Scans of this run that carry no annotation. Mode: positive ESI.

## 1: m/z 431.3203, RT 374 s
95.090 25
99.069 24
111.093 26
135.081 36
137.095 30
201.045 26
227.187 31
267.167 26
277.186 26
299.240 28
308.331 25
311.293 31
414.988 28
423.379 28
428.770 28
429.263 28
429.317 100
429.375 36

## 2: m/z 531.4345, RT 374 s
105.071 29
191.099 21
249.152 24
261.107 24
346.114 33
391.239 28
391.282 21
413.272 21
415.279 40
416.272 37
431.265 20
448.310 20
486.491 23
496.331 21
497.320 34
497.812 23
498.818 21
529.355 100

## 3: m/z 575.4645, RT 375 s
147.123 18
163.071 30
193.117 27
197.135 23
207.103 21
225.077 18
245.161 19
298.006 19
317.153 19
339.242 18
341.214 26
369.660 23
401.213 18
436.270 19
447.274 21
519.176 20
573.327 41
573.396 100

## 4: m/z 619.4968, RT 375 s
107.048 69
107.086 49
150.101 48
215.090 53
219.141 47
227.122 64
261.104 51
277.141 48
319.229 76
321.239 88
323.158 51
323.193 47
349.209 50
561.375 52
572.282 50
616.347 58
617.370 96
617.417 100

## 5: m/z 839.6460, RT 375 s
123.119 58
129.053 62
184.076 90
193.122 87
222.187 58
291.196 67
369.281 83
380.210 67
425.216 58
473.207 63
507.271 95
579.505 59
606.417 100
707.497 65
752.508 67
836.515 87
836.568 66
837.524 84

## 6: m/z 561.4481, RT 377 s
119.083 46
151.085 39
169.875 38
189.040 39
191.100 60
193.089 38
213.087 41
214.180 49
262.185 44
277.177 54
313.287 39
351.214 39
353.713 39
409.280 42
558.465 42
559.317 100
559.359 94
559.424 56

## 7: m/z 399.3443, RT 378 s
95.082 67
101.062 62
109.102 64
161.099 62
185.093 65
186.094 75
192.112 65
219.244 71
277.215 71
283.272 65
311.298 76
353.320 71
360.194 100
382.280 61
391.924 74
397.241 60
397.291 71
397.366 79

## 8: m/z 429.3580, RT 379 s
91.054 70
98.064 54
111.043 76
119.088 76
135.118 100
145.097 54
171.106 99
173.144 58
212.160 64
215.180 53
221.086 53
264.195 54
289.960 55
309.152 55
355.027 61
371.720 60
426.261 57
427.273 56

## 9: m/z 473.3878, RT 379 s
105.068 32
109.061 32
111.043 32
119.084 33
120.097 38
121.064 59
135.078 34
135.121 36
161.093 51
171.117 40
187.148 32
199.073 39
203.179 32
241.022 32
271.164 57
343.231 32
415.292 37
471.330 100

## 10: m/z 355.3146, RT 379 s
59.068 60
91.050 65
145.102 65
147.123 70
157.004 58
157.096 57
182.149 65
197.086 57
198.126 58
200.026 53
203.029 75
239.232 57
240.094 55
269.741 45
311.212 50
340.356 63
349.024 100
350.884 52

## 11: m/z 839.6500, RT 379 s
109.072 79
121.101 62
139.119 62
173.132 63
181.091 67
341.309 75
439.287 78
509.313 84
521.355 63
544.278 66
593.376 63
597.286 63
707.499 63
821.556 66
824.582 75
835.513 62
837.393 69
837.513 100

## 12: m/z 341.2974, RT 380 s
105.032 100
106.038 27
109.082 26
111.961 31
117.070 31
123.081 25
151.155 30
156.096 27
161.056 34
161.845 24
163.075 28
177.154 28
177.994 28
256.081 25
279.096 30
282.061 27
301.052 27
328.116 40

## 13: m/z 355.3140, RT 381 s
96.998 68
121.106 55
132.080 71
161.132 74
167.147 65
169.094 82
171.033 57
180.906 60
181.155 80
187.151 63
191.168 63
247.280 60
263.159 68
286.184 88
295.202 80
298.865 66
322.021 100
331.145 88

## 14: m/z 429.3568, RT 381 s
107.085 69
109.078 71
121.106 69
133.112 71
147.087 71
147.120 85
159.115 71
163.071 94
164.043 85
181.117 72
195.132 100
204.827 81
209.046 81
211.130 75
220.126 69
288.695 71
415.272 69
427.386 85

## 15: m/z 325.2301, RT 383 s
91.051 74
106.077 55
107.058 80
109.005 62
121.101 62
124.078 62
131.085 57
145.099 86
149.127 80
165.135 80
185.124 62
215.081 83
243.073 54
251.071 100
269.137 58
301.176 65
311.155 58
323.142 63

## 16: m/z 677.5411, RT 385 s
109.096 24
124.996 25
133.097 33
147.115 62
184.073 24
325.199 34
337.205 30
351.240 30
359.258 25
361.224 22
376.244 100
431.269 27
435.244 24
493.320 22
563.349 22
619.433 35
663.406 22
675.425 53

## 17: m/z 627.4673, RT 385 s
115.072 6
119.086 6
120.090 6
127.043 6
159.118 13
187.133 6
201.092 10
235.145 6
265.184 7
279.135 7
317.177 8
325.199 100
326.201 21
337.273 6
425.336 10
625.361 12
625.391 7
625.427 15

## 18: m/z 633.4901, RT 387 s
95.086 30
110.856 22
120.055 23
127.111 24
135.118 28
161.129 41
208.147 22
225.092 23
235.137 22
314.080 23
317.172 41
319.191 29
321.237 36
461.265 22
505.391 23
575.402 27
630.400 27
631.411 100

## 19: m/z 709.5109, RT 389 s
134.112 3
184.075 5
211.096 3
211.129 3
291.196 3
295.239 3
299.154 3
317.171 3
355.274 6
365.134 3
425.144 3
437.208 4
521.331 3
548.300 3
675.469 3
705.520 3
706.473 5
707.492 100

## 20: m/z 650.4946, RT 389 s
133.098 13
158.961 11
184.073 100
216.184 11
285.225 11
317.175 17
333.186 15
355.124 12
357.230 15
361.194 12
365.134 30
370.253 11
430.260 12
466.318 12
527.145 11
607.388 12
647.424 20
648.414 21

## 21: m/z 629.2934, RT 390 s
105.031 32
121.100 42
133.099 25
142.936 25
147.114 39
159.114 48
161.131 34
171.115 35
261.107 100
317.169 56
325.211 27
335.171 31
362.220 27
409.128 72
415.249 27
421.350 25
449.158 27
507.188 53

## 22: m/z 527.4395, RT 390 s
85.079 76
131.085 77
169.111 86
218.779 77
224.240 82
245.176 82
256.122 96
275.731 73
281.161 76
283.200 75
289.146 77
297.180 100
311.244 89
314.207 73
348.241 75
524.774 77
524.838 83
525.352 97

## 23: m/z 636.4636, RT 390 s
135.079 18
173.137 22
194.033 18
317.175 29
319.194 18
319.224 30
321.245 31
323.240 21
335.250 29
355.279 20
513.368 19
519.317 26
620.380 17
632.865 18
633.330 100
633.432 71
634.328 83
634.430 57

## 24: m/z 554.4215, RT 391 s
93.069 25
107.044 28
113.095 25
147.116 49
165.173 27
170.903 30
210.887 25
214.789 26
225.113 25
234.098 39
249.263 26
251.125 41
266.138 30
299.264 30
487.346 28
539.398 33
551.345 100
552.352 55

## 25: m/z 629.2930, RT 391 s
105.069 23
121.100 26
125.092 21
145.098 25
159.116 21
165.076 19
197.131 19
261.107 100
262.112 26
267.154 22
317.171 35
329.197 19
333.166 28
409.127 63
427.284 26
508.205 25
575.412 20
627.397 20

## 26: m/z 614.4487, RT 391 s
125.068 43
180.110 64
184.068 45
227.131 46
261.106 54
269.190 56
272.180 41
279.166 42
312.251 52
351.201 47
415.256 60
435.313 74
437.334 40
460.335 44
481.304 51
611.396 100
612.384 68
612.427 81

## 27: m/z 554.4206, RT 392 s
127.080 16
177.093 18
179.073 16
193.158 16
212.116 17
234.147 16
246.127 17
253.143 16
274.270 16
279.232 17
291.276 16
311.256 16
364.988 18
427.501 16
489.268 21
540.423 18
551.341 100
552.349 49

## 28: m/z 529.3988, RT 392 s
109.065 64
123.121 42
146.073 44
157.108 42
169.099 45
175.114 76
187.113 44
191.174 50
209.112 46
235.149 48
241.161 45
329.208 59
387.241 53
397.263 56
399.299 59
527.331 100
527.375 97
527.426 73

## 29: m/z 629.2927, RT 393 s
105.035 14
163.072 11
189.010 10
259.087 10
261.109 100
262.115 37
263.123 10
267.153 10
283.214 9
287.086 16
317.171 22
388.251 26
409.126 75
410.131 29
507.197 18
592.876 11
627.403 9
627.420 17

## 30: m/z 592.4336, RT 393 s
109.103 24
129.058 19
159.126 21
205.086 22
311.180 26
312.263 20
325.201 27
346.206 20
355.291 24
365.128 21
413.376 32
449.309 27
551.336 36
552.348 25
553.354 30
589.388 94
590.378 72
590.419 100

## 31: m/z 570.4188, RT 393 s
111.047 36
133.102 52
145.097 50
192.176 37
193.161 37
202.112 35
213.163 37
229.156 43
253.209 46
337.157 35
364.154 38
411.274 49
535.417 35
567.306 42
567.377 77
567.437 100
568.361 87
568.396 96

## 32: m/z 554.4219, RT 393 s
151.071 28
191.143 28
209.080 31
227.096 28
243.157 29
245.136 55
257.157 28
267.173 28
273.184 29
301.187 32
307.166 32
331.213 37
339.190 29
371.230 28
386.917 29
541.043 29
551.341 100
552.363 97

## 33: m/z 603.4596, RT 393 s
105.034 25
117.072 23
133.112 21
159.116 41
163.077 31
187.145 21
307.188 33
311.253 34
315.234 22
329.143 22
333.171 30
337.234 22
361.240 37
516.286 23
556.363 22
570.370 100
570.859 53
601.380 37

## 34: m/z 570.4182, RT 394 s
111.047 22
128.942 21
130.049 20
135.116 20
200.067 22
259.167 25
269.134 26
285.140 24
300.214 20
307.209 24
317.207 30
359.217 34
399.237 24
453.359 23
567.368 39
567.378 100
568.357 46
568.398 38

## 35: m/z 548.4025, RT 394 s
121.062 26
155.100 23
233.119 15
249.107 21
251.128 32
267.146 32
277.143 19
293.179 29
294.170 16
299.169 16
311.248 23
387.253 16
421.258 22
471.351 17
489.390 18
545.350 100
546.351 81
546.356 63

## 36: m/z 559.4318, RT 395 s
107.084 40
120.094 40
158.104 39
169.179 38
171.098 41
222.157 41
227.144 48
234.856 39
249.149 41
261.114 41
307.208 52
331.189 41
391.239 45
413.207 39
419.238 66
526.341 100
543.373 42
557.362 55

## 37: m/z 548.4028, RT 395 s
119.083 15
131.076 14
201.126 17
245.136 18
249.109 17
259.170 17
277.178 23
311.264 15
329.205 17
334.195 16
339.292 16
431.280 22
439.366 15
506.348 19
540.524 15
545.347 100
546.347 97
546.409 29

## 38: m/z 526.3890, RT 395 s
135.116 97
181.128 97
191.182 68
233.113 87
241.216 66
303.189 79
320.666 67
327.201 98
387.248 75
388.252 91
409.259 66
463.316 73
485.369 64
509.352 80
509.389 88
511.358 81
523.364 88
524.367 100

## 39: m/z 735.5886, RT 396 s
173.103 37
187.170 35
226.141 34
227.129 56
304.075 34
339.234 35
343.223 35
364.232 43
388.192 37
417.216 47
439.235 37
461.239 40
492.333 34
545.354 39
563.406 35
731.479 57
732.493 43
733.438 100

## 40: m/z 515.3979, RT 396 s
109.101 12
161.091 11
175.077 8
203.105 7
245.136 8
289.170 8
343.230 8
351.215 9
397.270 12
398.278 13
399.280 9
455.324 15
488.313 8
495.338 8
497.342 8
498.352 10
512.337 13
513.347 100

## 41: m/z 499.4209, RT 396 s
95.049 25
99.085 30
113.057 26
126.097 26
145.118 27
153.062 28
173.083 27
203.109 26
233.113 32
238.226 31
248.199 26
249.087 26
265.178 29
278.050 36
299.164 29
466.817 29
479.325 26
497.357 100

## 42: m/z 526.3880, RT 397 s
133.101 92
135.117 41
147.118 45
155.144 39
213.123 43
218.106 42
219.185 42
227.127 51
233.117 44
241.074 43
277.134 56
299.154 45
335.218 41
367.175 49
383.248 42
411.251 39
523.352 100
524.283 39

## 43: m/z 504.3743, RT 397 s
79.948 32
113.059 30
133.095 56
161.137 32
214.113 32
233.117 92
234.120 59
270.188 35
293.208 41
345.208 41
366.124 35
385.267 33
433.835 33
496.866 36
501.314 57
501.359 100
502.353 45
502.410 32

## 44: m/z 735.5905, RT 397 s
95.096 34
293.217 43
318.185 35
320.185 36
339.261 36
427.298 41
429.206 51
437.207 56
475.307 64
547.356 48
580.344 53
637.334 34
717.446 62
718.440 45
719.462 36
731.504 36
732.440 85
733.456 100

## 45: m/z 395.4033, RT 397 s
95.084 37
105.071 56
117.072 43
119.085 41
129.070 47
131.085 40
133.102 60
143.083 41
145.101 92
146.103 29
147.117 46
158.102 35
159.116 100
169.098 36
173.132 34
185.134 48
201.171 32
227.182 31

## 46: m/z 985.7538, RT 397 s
125.097 52
126.066 54
171.099 77
184.075 91
223.106 86
249.146 83
250.120 64
288.935 54
291.162 59
293.208 57
320.221 54
385.171 67
406.276 55
517.171 65
537.371 72
615.797 61
710.524 54
983.604 100

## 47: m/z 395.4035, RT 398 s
91.051 22
105.069 81
107.087 28
115.055 23
117.069 38
119.085 58
123.118 21
128.063 18
131.085 32
145.100 100
147.119 25
157.099 24
158.103 27
159.116 98
160.122 21
173.134 22
200.151 18
329.317 26

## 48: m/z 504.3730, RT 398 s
149.136 22
189.096 24
233.114 59
249.146 27
273.181 76
274.183 100
282.207 20
293.213 32
294.215 30
365.854 23
368.288 28
483.832 21
485.349 28
489.352 21
501.342 31
501.373 54
502.312 44
502.360 24

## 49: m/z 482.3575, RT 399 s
137.097 56
151.111 54
167.111 51
175.150 48
197.078 54
201.164 49
215.175 54
219.171 50
267.163 59
283.200 46
339.233 46
407.330 53
449.334 66
467.352 62
479.297 100
479.340 63
480.315 40
480.327 61

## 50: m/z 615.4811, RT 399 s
105.069 53
107.081 35
125.065 38
175.145 50
203.046 50
265.243 35
277.179 36
317.172 53
319.186 34
319.233 34
321.168 55
345.237 42
361.251 34
366.158 51
411.289 36
501.322 36
612.380 43
613.412 100

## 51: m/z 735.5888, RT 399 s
95.084 32
123.116 32
211.091 32
275.203 60
365.138 42
373.239 45
417.220 45
421.268 35
437.218 40
482.241 37
547.365 33
548.361 53
673.450 32
731.422 38
731.464 42
732.452 40
733.464 100
733.545 35

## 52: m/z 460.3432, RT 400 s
109.098 96
135.074 52
137.090 52
145.061 55
183.119 56
205.120 66
209.117 74
251.107 55
263.161 51
275.135 64
303.209 51
307.201 100
315.152 51
331.228 65
436.794 53
446.031 64
457.296 72
457.353 71

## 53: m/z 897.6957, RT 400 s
52.020 47
96.070 48
133.100 47
135.127 50
303.195 61
397.203 58
427.213 68
441.260 60
484.668 57
573.330 56
631.371 67
781.506 53
893.587 100
893.628 57
894.578 60
895.512 80
895.579 82
895.630 61

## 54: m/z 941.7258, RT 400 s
118.074 52
172.117 48
193.111 46
233.124 43
289.104 43
309.168 47
417.232 56
435.312 44
460.296 48
491.333 53
563.420 46
571.359 49
640.808 48
937.588 85
937.654 45
939.476 48
939.573 78
939.630 100

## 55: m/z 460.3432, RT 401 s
87.051 39
109.103 39
159.087 41
179.105 50
193.121 51
205.200 38
213.116 66
231.125 100
261.112 43
271.178 41
279.904 37
297.217 39
303.190 40
417.344 43
444.528 41
457.368 46
458.361 53
458.808 47

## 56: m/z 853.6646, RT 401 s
95.088 43
138.093 42
146.102 43
193.121 43
203.068 58
236.135 44
293.211 47
400.095 42
537.306 45
547.377 62
622.412 44
715.457 47
740.480 42
795.765 44
808.007 41
850.544 43
850.847 42
851.526 100

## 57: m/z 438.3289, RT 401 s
105.071 50
121.102 82
133.100 44
137.099 44
145.098 48
151.088 46
163.109 56
173.132 65
206.200 61
285.191 42
323.199 42
331.158 43
347.302 67
351.279 42
355.260 44
435.306 100
435.763 42
436.301 97

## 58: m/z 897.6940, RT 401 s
131.103 42
149.100 37
155.108 39
192.104 38
209.081 37
287.166 44
367.234 38
399.300 38
435.224 44
463.272 40
531.283 40
567.331 41
571.353 39
893.604 89
894.497 40
894.614 88
894.664 49
895.574 100

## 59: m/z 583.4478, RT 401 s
102.052 34
191.105 35
202.131 33
223.132 58
263.142 36
277.209 36
333.333 32
337.109 31
347.243 46
375.267 32
413.292 51
416.324 36
528.369 36
539.304 33
569.383 34
580.373 57
581.339 69
581.391 100

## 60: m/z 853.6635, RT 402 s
82.954 50
133.101 47
151.108 70
184.076 66
215.179 63
220.276 47
245.188 57
251.121 74
493.316 52
493.388 49
534.290 49
665.429 53
670.429 48
681.400 53
849.554 55
850.541 55
851.482 64
851.541 100

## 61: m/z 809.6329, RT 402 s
121.100 11
125.000 24
129.065 12
184.074 100
209.094 8
249.142 10
265.159 10
379.198 9
443.347 8
464.255 10
469.292 8
491.298 9
549.376 12
695.432 8
805.497 9
806.554 11
807.411 9
807.543 12

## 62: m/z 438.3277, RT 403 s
109.061 43
119.085 52
122.108 45
125.021 40
135.118 43
147.125 46
171.137 43
201.171 42
217.191 40
235.130 42
285.198 53
355.252 58
380.315 46
421.357 42
435.267 58
435.307 68
436.278 43
436.314 100

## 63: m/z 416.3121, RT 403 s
93.072 70
95.087 70
101.060 69
111.043 91
133.108 83
134.112 77
138.867 81
165.122 73
171.127 100
177.120 70
269.192 74
314.203 67
320.228 74
362.197 81
369.385 83
396.384 83
413.335 80
413.753 71

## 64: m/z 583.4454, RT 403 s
64.073 29
139.123 30
165.058 28
267.164 28
283.160 28
297.203 27
301.169 30
319.957 34
329.244 29
339.292 30
379.210 48
440.266 29
466.361 29
517.320 33
580.391 34
581.358 77
581.368 100
581.407 53

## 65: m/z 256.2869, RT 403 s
45.068 100
92.056 89
116.109 98
123.905 74
132.173 96
142.158 96
156.979 72
157.977 79
178.055 66
185.102 68
186.186 81
210.122 64
214.209 85
236.862 70
240.111 91

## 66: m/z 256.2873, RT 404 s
63.025 54
88.030 57
101.932 61
102.098 65
109.927 53
137.869 58
150.959 77
158.152 54
163.010 60
165.971 52
167.072 67
172.171 75
173.130 54
175.955 52
186.196 63
200.202 52
212.241 51
214.222 100

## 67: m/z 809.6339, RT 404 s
121.099 12
124.113 13
125.093 14
184.074 100
191.149 12
205.120 12
299.216 13
333.203 14
405.447 11
465.295 12
531.383 19
543.320 17
599.371 17
690.515 14
806.546 25
807.509 14
807.559 15
808.008 16

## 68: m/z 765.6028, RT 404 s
154.100 46
161.056 52
163.113 50
180.232 48
267.124 48
275.193 68
283.022 75
321.232 60
365.143 56
427.249 52
436.330 46
437.301 52
582.483 47
601.336 46
705.186 65
750.988 48
761.585 47
763.469 100

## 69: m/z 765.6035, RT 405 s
111.049 34
159.081 43
163.107 29
173.099 28
175.112 27
203.154 27
236.098 32
241.207 31
251.106 28
303.081 31
321.122 28
375.291 28
445.242 27
514.348 29
665.435 37
749.803 28
763.486 100
763.535 63

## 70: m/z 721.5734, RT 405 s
149.100 33
184.075 46
228.080 34
265.227 35
283.117 41
362.240 47
375.252 46
393.256 47
421.252 38
493.344 49
518.294 35
525.267 39
559.364 36
717.448 34
717.496 52
719.447 100
719.602 43
719.725 34

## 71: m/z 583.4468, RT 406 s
147.118 23
163.145 13
187.156 14
191.176 15
195.103 13
211.240 15
221.115 20
253.165 13
293.135 14
297.152 22
333.234 18
335.214 14
401.268 15
427.299 16
441.318 15
449.291 16
580.393 16
581.379 100

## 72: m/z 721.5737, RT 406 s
101.060 23
234.080 22
271.151 32
465.330 46
717.464 25
718.499 27
719.446 100

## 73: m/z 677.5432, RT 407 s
137.095 45
167.047 29
171.121 46
230.180 29
301.170 35
360.221 39
363.216 56
365.126 30
380.005 29
419.265 35
491.335 38
493.331 31
497.357 29
515.375 29
635.409 38
674.471 43
675.438 100
675.535 36

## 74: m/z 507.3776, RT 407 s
109.098 25
115.056 24
141.091 23
145.097 24
153.092 21
155.086 26
163.168 24
181.969 24
190.007 22
199.076 22
208.957 22
212.128 27
227.135 21
237.224 22
255.238 24
379.207 24
465.342 31
505.348 100

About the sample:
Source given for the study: LapTop
Instrument: maXis
Study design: 47 runs from 96-well plate positions, measured on a maXis instrument.
Study: LapTop v2
